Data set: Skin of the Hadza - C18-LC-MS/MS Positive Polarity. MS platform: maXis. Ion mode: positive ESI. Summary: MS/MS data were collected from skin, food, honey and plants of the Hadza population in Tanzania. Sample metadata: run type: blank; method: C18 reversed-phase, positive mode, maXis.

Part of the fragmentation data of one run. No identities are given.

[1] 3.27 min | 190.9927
80.943  115
94.065  156
103.070  132
105.962  156
116.964  128
118.039  191
123.970  156
130.087  102
136.083  106
139.982  171
140.979  134
144.000  150
144.988  115
149.962  132
150.942  100
150.989  100
155.067  145
167.977  999
168.982  111
169.977  130
170.057  100
181.131  117

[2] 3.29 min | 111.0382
79.018  443
87.003  488
88.022  676
91.024  324
96.007  250
97.007  290
97.027  999
98.008  68
98.024  386
99.014  619
99.054  62
99.951  62
100.038  528
111.042  329

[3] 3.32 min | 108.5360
87.002  687
88.020  999
97.026  765
98.028  859
106.032  890

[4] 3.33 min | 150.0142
104.006  350
105.017  445
110.011  350
122.019  204
127.013  299
128.016  438
132.003  416
140.028  445
150.013  999

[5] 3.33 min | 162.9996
89.069  369
90.061  337
101.101  153
116.966  452
120.007  401
121.973  242
122.970  331
127.105  235
128.050  401
137.059  286
139.981  999
140.983  191
149.982  452
151.052  70
160.967  344
162.998  834

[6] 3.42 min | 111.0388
79.020  318
79.913  32
82.026  216
87.004  76
88.022  414
90.006  223
96.008  388
97.028  999
98.956  274
99.012  401
100.118  229
108.017  439
108.909  471
109.027  980

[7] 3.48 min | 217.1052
130.919  262
131.972  152
136.071  227
146.994  255
152.144  420
158.079  372
158.933  413
167.024  276
169.994  214
172.093  372
175.945  448
181.107  34
189.198  48
198.022  152
198.155  289
199.165  475
201.116  455
212.954  407
217.108  999

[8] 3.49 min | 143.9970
83.017  314
84.959  999
98.061  401
104.009  215
104.030  320
122.020  529
125.985  465
132.974  192
143.996  256

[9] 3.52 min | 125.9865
83.055  299
84.959  999
102.971  452
120.978  337
124.052  375

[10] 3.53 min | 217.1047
111.042  321
113.983  197
115.979  278
116.071  314
125.986  284
130.062  185
157.969  321
158.057  333
158.094  438
169.008  419
171.988  210
177.094  462
183.009  426
185.960  296
195.018  247
198.000  278
200.982  216
201.112  314
202.120  321
206.099  419
213.979  308
217.105  999

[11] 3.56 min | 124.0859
82.020  218
91.024  239
105.933  48
107.066  351
111.033  282
113.030  298
124.087  999

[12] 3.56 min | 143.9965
83.021  915
83.088  369
84.957  999
91.024  469
101.079  361
104.008  430
120.984  430
121.961  338
122.019  469
122.848  161
127.087  307
132.061  400
143.997  384

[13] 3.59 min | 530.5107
171.035  779
201.806  55
233.137  285
252.938  285
270.939  340
272.161  461
288.170  395
308.887  241
340.806  758
341.242  384
384.758  340
402.870  198
420.914  626
460.961  406
473.886  395
474.163  307
474.310  549
485.937  384
488.100  395
490.871  285
518.996  999
528.232  527

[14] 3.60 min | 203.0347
97.993  599
100.060  53
101.986  757
109.100  431
122.023  715
130.083  337
142.975  389
143.998  757
144.998  452
145.115  368
145.933  547
157.126  53
160.985  410
162.008  999
176.976  704
178.975  620
180.014  547
181.027  273
190.014  284

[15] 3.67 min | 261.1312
98.981  58
130.087  166
143.997  233
178.994  184
180.016  242
196.913  206
200.100  237
200.928  90
217.073  148
218.052  251
219.950  94
219.980  242
221.022  251
221.983  130
222.037  125
229.954  58
238.851  103
239.989  237
261.130  999

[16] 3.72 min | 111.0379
75.003  41
88.021  999
97.003  455

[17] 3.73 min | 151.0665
94.020  943
110.009  999
116.972  735
125.984  735
132.047  792
134.976  943
137.058  999

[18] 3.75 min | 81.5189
79.015  999

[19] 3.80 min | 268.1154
119.083  417
122.041  39
126.952  299
127.031  39
127.096  268
157.847  362
172.097  299
172.950  307
179.066  291
196.944  268
205.116  275
210.951  291
226.944  354
235.160  322
245.096  244
249.106  385
251.906  165
253.164  480
262.005  205
268.112  999

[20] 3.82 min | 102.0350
79.017  752
84.956  218
86.122  92
88.023  999
97.031  304
99.029  241

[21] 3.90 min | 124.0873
83.063  282
85.000  279
91.037  245
94.884  245
97.009  264
100.024  178
101.031  215
124.085  999

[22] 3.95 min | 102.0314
79.017  996
79.044  26
79.110  128
84.956  111
88.022  999
91.026  175
97.029  483
99.953  44

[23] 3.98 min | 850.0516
227.940  309
250.898  368
308.159  355
328.961  394
431.960  421
434.965  440
472.759  408
543.964  283
554.203  414
563.981  315
593.887  296
611.605  421
626.763  427
639.932  453
688.677  289
711.798  401
747.813  289
804.151  342
808.007  999
809.017  296
846.963  289
850.048  329

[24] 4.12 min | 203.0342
84.958  317
87.045  285
97.997  428
101.948  270
130.067  373
134.008  436
137.968  270
143.998  840
145.001  285
149.889  206
162.007  999
168.164  40
178.972  119
179.000  404
180.024  484
181.008  325
185.048  420
190.203  103
198.984  436
200.099  325

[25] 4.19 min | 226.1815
101.940  384
114.090  469
121.100  392
141.079  346
143.980  192
143.997  369
156.180  315
162.004  738
163.151  292
168.113  430
174.015  200
179.021  400
180.020  469
181.158  246
186.007  100
199.020  338
208.148  361
208.169  315
210.158  223
219.088  307
221.070  300
226.184  999

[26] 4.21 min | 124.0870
100.028  204
102.023  42
107.056  215
122.034  250
124.089  999

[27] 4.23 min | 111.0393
78.000  103
79.017  216
87.123  41
88.023  999
96.009  145
97.028  979
99.014  352
100.014  171
100.036  151
105.011  201
106.037  304
108.015  133
111.042  204

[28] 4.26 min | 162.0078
75.103  85
119.049  999
125.984  610
131.974  711
138.986  830
139.987  965
140.061  847
140.981  508
143.995  694
144.989  339
149.007  982
162.007  830

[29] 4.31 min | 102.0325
79.016  798
87.994  67
88.024  999
97.029  507

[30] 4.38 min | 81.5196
75.008  474
79.016  999
79.518  584

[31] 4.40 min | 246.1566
82.026  162
83.026  142
97.991  159
107.045  130
115.092  162
140.994  153
166.074  174
172.099  174
175.087  110
181.029  110
185.121  113
186.015  116
186.110  125
187.008  127
187.120  999
188.124  116
204.027  142
204.089  165
204.933  113
205.928  110
206.988  151
242.045  107

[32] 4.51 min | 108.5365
87.001  864
97.034  965
97.991  999
106.032  931

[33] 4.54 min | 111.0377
87.002  393
88.021  999
95.949  487
97.029  589
99.015  922
109.019  504
109.036  478

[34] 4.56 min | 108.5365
87.001  500
97.027  999
97.991  662
98.014  187
98.985  587
100.989  487

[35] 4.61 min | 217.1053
87.040  199
104.015  223
141.002  428
143.080  174
148.074  335
151.177  31
151.975  279
154.980  254
159.011  391
159.968  254
163.147  335
169.987  205
171.833  31
171.986  273
194.935  230
194.977  174
200.093  205
217.104  999

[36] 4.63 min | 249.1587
104.035  50
136.073  999
137.074  290
173.036  550
189.993  160
191.002  390
196.936  500
202.966  490
207.985  430
209.093  430
214.921  310
215.104  480
220.019  50
228.114  599
240.055  330
243.921  460

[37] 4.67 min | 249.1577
94.069  532
136.074  999
154.096  579
160.955  392
163.022  430
166.942  252
191.107  383
191.847  140
209.131  551
209.988  430
221.005  140
230.145  327
239.947  271

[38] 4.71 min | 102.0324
79.017  390
84.964  170
88.023  999
89.015  60
90.086  63
91.026  157
97.031  189
100.030  220

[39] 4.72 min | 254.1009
83.028  254
84.960  347
87.056  370
121.967  300
125.033  271
131.074  335
131.972  375
135.969  323
152.977  329
153.982  254
154.970  347
172.031  364
172.099  999
173.094  318
193.995  266
212.010  335
214.012  381
232.019  254
237.217  370
239.153  306
243.093  294
254.103  843

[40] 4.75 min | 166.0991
77.039  160
84.960  566
85.024  59
106.034  187
111.115  192
115.960  305
116.966  342
124.085  695
125.084  203
125.980  267
126.975  192
137.982  369
141.981  155
144.001  320
145.190  283
146.075  134
155.989  272
162.006  198
166.096  999

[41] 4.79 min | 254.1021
87.042  568
99.080  367
135.004  532
135.960  330
144.002  358
172.099  999
174.050  532
176.038  467
190.083  513
194.905  495
195.005  348
213.108  275
214.123  358
214.988  578
215.136  385
221.985  458
227.181  385
237.119  403
239.149  458
244.030  660
248.015  367
254.103  770

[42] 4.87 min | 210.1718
100.100  906
116.965  541
119.088  504
130.086  420
145.061  532
148.038  588
151.068  560
154.118  327
165.136  523
168.080  373
168.934  373
175.095  999
180.122  345
184.997  364
186.966  476
188.988  336
190.967  579
192.090  196
193.088  383
193.119  467
196.137  663
205.020  420

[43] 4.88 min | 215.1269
86.057  448
98.977  827
101.949  792
105.051  706
110.093  86
126.087  999
146.995  706
149.948  741
161.000  655
172.075  517
172.958  172
174.995  896
184.184  345
188.991  586
191.088  293
193.003  844
193.248  276
196.134  827
196.998  861
198.046  655
200.015  189

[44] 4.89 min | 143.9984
83.019  575
84.959  575
104.011  515
122.020  999
123.929  404
125.989  131
126.979  414
138.027  585
139.822  50

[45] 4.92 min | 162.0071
83.084  537
98.983  259
101.953  518
103.950  629
108.944  453
110.988  240
121.973  555
137.056  509
139.982  999
143.994  426
145.108  759
159.998  546
162.005  324

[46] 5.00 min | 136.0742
106.959  208
122.039  184
124.051  247
136.074  999

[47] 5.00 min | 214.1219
97.989  480
101.953  77
113.982  442
125.989  538
143.997  999
152.152  327
162.009  384
165.162  192
167.015  682
170.138  346
170.966  355
177.024  346
179.086  663
185.924  355
190.989  519
191.806  96
196.076  413
199.172  461

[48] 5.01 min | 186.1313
83.065  514
105.035  699
117.958  582
125.988  999
139.982  281
143.995  359
145.055  136
155.972  398
159.973  340
162.006  320
172.094  155
177.056  534
177.093  485
180.016  902
181.124  223
181.946  281
186.130  737

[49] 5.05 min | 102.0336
79.017  861
87.979  80
88.024  999
88.914  51
89.122  66
91.027  89
97.029  340
97.061  37
98.031  124
100.021  107
100.081  37

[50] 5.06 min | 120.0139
97.991  319
105.070  369
106.032  999
109.020  279
120.012  524

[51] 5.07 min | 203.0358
101.071  461
101.951  77
115.961  299
130.059  529
130.081  410
142.069  341
143.997  999
145.013  444
162.010  802
163.000  341
175.117  367
178.998  905
180.022  615
181.957  538
182.008  316
183.083  495
184.987  384
185.030  384
198.054  341

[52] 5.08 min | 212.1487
99.989  408
114.097  366
121.991  375
125.988  999
130.086  92
144.001  450
152.044  291
154.054  325
171.961  291
175.918  42
185.025  849
188.009  325
191.030  216
193.003  241
193.042  300
194.101  350
198.833  67

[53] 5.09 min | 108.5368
81.936  590
88.024  999
96.007  541
97.987  650
98.988  975
99.995  566

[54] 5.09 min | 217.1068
80.904  105
96.083  292
116.003  251
116.973  391
133.965  152
151.981  315
158.060  164
158.100  339
158.150  53
176.932  129
177.980  88
178.079  269
178.110  181
217.107  999

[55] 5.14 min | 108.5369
86.010  999
92.910  414
96.010  804
98.013  451
106.034  962

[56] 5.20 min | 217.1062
102.965  147
114.088  55
129.051  170
139.120  170
155.169  89
157.032  136
160.109  133
160.993  147
171.018  48
171.981  147
175.101  174
180.012  123
191.008  130
192.997  116
200.164  17
206.026  147
206.969  17
217.105  999

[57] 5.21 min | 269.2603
125.129  195
148.193  22
166.136  318
167.050  234
169.073  137
186.113  115
203.136  168
208.122  137
224.155  248
244.909  164
251.143  146
251.197  146
253.221  168
257.899  181
265.120  190
269.260  999

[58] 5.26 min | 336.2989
151.097  741
176.910  827
186.034  827
210.955  586
213.225  775
217.253  689
223.097  810
229.088  775
234.981  620
253.110  999
265.023  827
276.271  551
279.908  655
291.284  775
293.303  723
306.848  844
313.976  741
314.879  689
320.082  775
320.282  792
327.747  620
334.174  965

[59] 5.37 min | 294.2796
137.035  119
149.135  123
181.005  130
182.189  116
183.049  94
200.031  90
233.119  103
235.947  101
236.014  77
253.135  123
254.960  134
255.042  121
259.988  81
269.968  94
278.077  151
278.250  81
280.240  11
291.891  37
294.280  999

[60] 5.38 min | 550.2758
115.953  95
166.123  112
247.927  87
299.931  80
304.053  127
347.126  87
379.918  102
403.985  87
407.023  83
407.224  88
437.195  999
438.197  263
440.207  82
449.921  80
454.852  95
484.247  82
511.087  77
512.054  93
519.504  137
531.009  103
531.513  85
532.586  90
